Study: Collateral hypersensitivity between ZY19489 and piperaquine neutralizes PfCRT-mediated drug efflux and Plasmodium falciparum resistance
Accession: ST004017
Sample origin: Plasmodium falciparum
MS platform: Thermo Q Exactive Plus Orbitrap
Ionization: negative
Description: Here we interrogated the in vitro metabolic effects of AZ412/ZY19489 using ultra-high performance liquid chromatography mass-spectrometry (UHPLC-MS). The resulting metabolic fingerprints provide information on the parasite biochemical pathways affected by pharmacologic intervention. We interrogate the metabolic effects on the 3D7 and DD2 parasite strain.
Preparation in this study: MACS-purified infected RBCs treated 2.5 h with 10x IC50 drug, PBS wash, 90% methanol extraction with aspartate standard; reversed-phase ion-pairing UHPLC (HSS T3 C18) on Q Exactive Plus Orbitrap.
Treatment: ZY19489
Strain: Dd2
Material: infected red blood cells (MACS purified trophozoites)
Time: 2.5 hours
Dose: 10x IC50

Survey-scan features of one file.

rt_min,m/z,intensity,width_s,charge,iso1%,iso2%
20.36,394.224,6.8e4,5,-,-,-
20.37,465.298,4.9e5,8,1,26,-
20.37,294.208,3.3e5,7,1,21,-
20.37,329.282,1.7e5,14,-,-,-
20.37,313.239,1.3e5,7,-,-,-
20.37,416.265,9.3e4,15,-,-,-
20.37,254.249,8.1e4,2,-,-,-
20.37,323.271,7.2e4,5,-,-,-
20.38,338.271,2.7e5,11,-,-,-
20.39,453.298,3.5e5,11,1,27,-
20.39,294.244,2.4e5,5,-,-,-
20.39,285.208,2.0e5,6,-,-,-
20.39,370.345,1.4e5,6,-,-,-
20.39,429.253,1.1e5,11,-,-,-
20.39,367.213,1.1e5,4,-,-,-
20.39,415.261,7.2e4,31,-,-,-
20.39,517.329,6.7e4,52,-,-,-
20.40,448.308,5.6e5,5,1,28,-
20.40,455.423,5.1e5,13,1,26,-
20.40,332.201,3.1e5,5,-,-,-
20.40,424.344,2.7e5,8,1,28,-
20.40,484.376,2.2e5,6,1,30,-
20.40,429.370,2.1e5,11,-,-,-
20.40,377.258,1.8e5,9,-,-,-
20.40,460.332,1.3e5,5,-,-,-
20.40,275.166,9.2e4,3,-,-,-
20.40,458.268,9.1e4,3,-,-,-
20.40,307.203,8.2e4,6,-,-,-
20.40,508.412,8.2e4,3,-,-,-
20.40,306.185,7.8e4,3,-,-,-
20.40,386.292,7.6e4,5,-,-,-
20.40,482.332,6.9e4,7,-,-,-
20.41,405.254,3.0e5,7,-,-,-
20.41,434.292,1.6e5,6,-,-,-
20.41,378.266,1.2e5,20,-,-,-
20.41,507.345,1.0e5,75,-,-,-
20.41,334.198,9.4e4,3,-,-,-
20.41,358.280,8.9e4,7,-,-,-
20.41,407.250,8.8e4,5,-,-,-
20.41,286.239,8.6e4,14,-,-,-
20.41,433.321,7.6e4,3,-,-,-
20.41,612.570,7.0e4,5,-,-,-
20.42,370.264,6.5e5,5,1,20,41
20.42,429.298,4.2e5,18,1,24,21
20.42,556.470,1.5e5,7,-,-,-
20.42,334.287,1.4e5,5,-,-,-
20.42,380.293,1.2e5,6,-,-,-
20.42,447.336,9.0e4,6,-,-,-
20.43,465.370,5.1e5,6,1,29,-
20.43,412.271,4.1e5,7,1,25,-
20.43,386.271,1.2e5,7,-,-,-
20.43,503.314,8.0e4,57,-,-,-
20.43,339.302,7.3e4,7,-,-,-
20.44,387.243,6.4e5,10,1,20,30
20.44,408.277,5.7e5,6,1,24,-
20.44,413.104,4.3e5,5,1,23,-
20.44,446.292,3.5e5,8,1,25,-
20.44,385.344,2.5e5,8,-,-,-
20.44,434.256,2.1e5,6,-,-,-
20.44,277.229,2.1e5,5,-,-,-
20.44,414.242,1.4e5,8,-,-,-
20.44,473.125,1.1e5,3,-,-,-
20.44,554.455,1.1e5,13,-,-,-
20.44,341.282,1.0e5,16,-,-,-
20.44,462.287,9.2e4,21,-,-,-
20.44,398.211,8.8e4,9,-,-,-
20.44,422.248,8.6e4,5,-,-,-
20.44,390.243,8.5e4,10,-,-,-
20.44,330.266,7.9e4,5,-,-,-
20.44,441.262,7.0e4,7,-,-,-
20.44,390.266,3.5e5,13,-,-,-
20.44,388.227,1.3e5,14,-,-,-
20.44,505.329,1.3e5,53,-,-,-
20.44,467.302,1.3e5,3,-,-,-
20.44,257.213,1.2e5,7,-,-,-
20.44,473.279,1.1e5,9,-,-,-
20.44,487.319,1.1e5,38,-,-,-
20.44,268.156,1.0e5,7,-,-,-
20.44,484.449,9.7e4,5,-,-,-
20.44,333.255,9.1e4,28,-,-,-
20.44,497.324,8.8e4,44,-,-,-
20.44,747.520,8.3e4,49,-,-,-
20.44,343.297,8.1e4,5,-,-,-
20.44,427.246,7.6e4,3,-,-,-
20.44,415.355,7.4e4,6,-,-,-
20.44,398.311,7.1e4,8,-,-,-
20.44,430.281,7.1e4,6,-,-,-
20.45,371.256,6.5e5,6,1,41,19
20.45,266.213,5.9e5,7,1,18,-
20.45,302.190,3.1e5,5,1,24,31
20.45,407.281,3.0e5,5,1,23,46
20.45,345.232,2.5e5,5,-,-,-
20.45,537.428,2.2e5,5,1,35,-
20.45,347.211,2.2e5,5,-,-,-
20.45,400.227,9.3e4,5,-,-,-
20.45,347.229,8.5e4,2,-,-,-
20.45,519.345,8.3e4,74,-,-,-
20.45,428.239,7.3e4,4,-,-,-
20.45,349.208,6.9e4,2,-,-,-
20.46,424.271,3.8e5,9,1,27,-
20.46,471.300,7.6e4,3,-,-,-
20.46,388.282,7.4e4,4,-,-,-
20.47,376.233,4.8e5,5,-,-,-
20.47,309.255,2.7e5,5,-,-,-
20.47,375.236,2.5e5,5,-,-,-
20.47,426.243,2.2e5,7,-,-,-
20.47,443.313,1.2e5,48,-,-,-
20.47,492.334,1.0e5,6,-,-,-
20.47,417.254,8.9e4,8,-,-,-
20.47,509.324,8.5e4,36,-,-,-
20.47,497.397,7.4e4,13,-,-,-
20.47,443.277,6.7e4,4,-,-,-
20.48,403.297,2.8e5,6,1,28,-
20.48,308.200,2.0e5,5,-,-,-
20.48,481.365,1.2e5,9,-,-,-
20.48,529.348,1.2e5,5,-,-,-
20.48,401.266,1.1e5,6,-,-,-
20.48,399.360,7.2e4,9,-,-,-
20.48,442.338,7.0e4,9,-,-,-
20.48,624.497,6.9e4,2,-,-,-
20.48,349.227,6.9e4,4,-,-,-
20.48,382.280,6.7e4,5,-,-,-
20.49,461.303,3.6e5,8,1,29,-
20.49,416.277,3.4e5,5,-,-,-
20.49,469.402,2.9e5,12,-,-,-
20.49,466.293,2.2e5,5,-,-,-
20.49,455.350,1.9e5,8,-,-,-
20.49,383.329,1.4e5,5,-,-,-
20.49,474.263,1.3e5,14,-,-,-
20.49,459.300,1.1e5,12,-,-,-
20.49,473.396,8.6e4,7,-,-,-
20.49,444.309,8.5e4,19,-,-,-
20.49,346.224,8.4e4,5,-,-,-
20.49,372.296,8.2e4,13,-,-,-
20.50,417.290,7.9e4,10,-,-,-
20.51,437.339,2.8e5,6,1,24,-
20.51,455.314,1.6e5,57,-,-,-
20.51,277.181,1.3e5,7,-,-,-
20.51,495.454,1.2e5,16,-,-,-
20.51,630.561,1.0e5,8,-,-,-
20.51,329.245,7.5e4,10,-,-,-
20.52,334.240,5.9e5,10,1,22,-
20.52,305.176,1.8e5,5,-,-,-
20.52,360.219,1.7e5,62,-,-,-
20.52,407.269,1.2e5,10,-,-,-
20.52,401.282,1.1e5,27,-,-,-
20.52,470.405,9.9e4,11,-,-,-
20.52,410.303,8.5e4,12,-,-,-
20.52,384.232,7.9e4,8,-,-,-
20.52,449.352,7.4e4,5,-,-,-
20.52,312.255,6.9e4,7,-,-,-
20.53,443.386,2.7e5,19,1,28,-
20.53,398.256,2.4e5,11,-,-,-
20.53,398.275,8.3e4,9,-,-,-
20.54,416.302,1.8e5,6,-,-,-
20.54,466.318,9.0e4,6,-,-,-
20.54,433.248,8.6e4,5,-,-,-
20.54,428.266,7.9e4,8,-,-,-
20.55,320.182,7.8e4,4,-,-,-
20.55,377.282,6.7e4,56,-,-,-
20.56,262.182,4.2e5,6,1,18,-
20.56,466.366,3.1e5,6,1,25,-
20.56,333.232,2.8e5,5,-,-,-
20.56,408.259,1.2e5,6,-,-,-
20.56,436.319,1.1e5,13,-,-,-
20.56,257.166,9.3e4,4,-,-,-
20.56,335.229,8.9e4,3,-,-,-
20.56,525.428,8.1e4,10,-,-,-
20.56,544.470,6.7e4,8,-,-,-
20.57,307.159,4.4e5,5,1,15,-
20.57,375.243,4.3e5,6,1,18,33
20.57,297.255,1.1e5,5,-,-,-
20.59,457.329,9.9e4,26,-,-,-
20.59,694.958,9.6e4,3,-,-,-
20.59,360.255,7.6e4,4,-,-,-
20.59,386.276,7.1e4,5,-,-,-
20.60,354.266,6.5e5,6,1,23,-
20.60,465.298,5.4e5,6,1,30,-
20.60,465.334,4.9e5,11,1,26,-
20.60,420.277,3.8e5,23,-,-,-
20.60,422.340,3.1e5,5,1,24,-
20.60,422.292,2.6e5,24,1,28,-
20.60,339.266,2.4e5,8,1,26,-
20.60,298.239,2.3e5,8,-,-,-
20.60,328.286,2.1e5,9,-,-,-
20.60,441.407,1.9e5,16,-,-,-
20.60,441.290,1.6e5,8,1,44,-
20.60,414.335,1.2e5,5,-,-,-
20.60,417.298,1.1e5,15,-,-,-
20.60,458.269,1.1e5,9,-,-,-
20.60,364.262,1.1e5,5,-,-,-
20.60,441.254,1.0e5,8,-,-,-
20.60,324.255,9.0e4,24,-,-,-
20.60,381.313,7.5e4,7,-,-,-
20.61,336.255,3.5e5,13,1,21,-
20.61,315.255,1.2e5,5,-,-,-
20.61,482.313,1.2e5,7,-,-,-
20.61,375.279,9.1e4,19,-,-,-
20.61,508.413,9.0e4,6,-,-,-
20.61,331.240,7.1e4,15,-,-,-
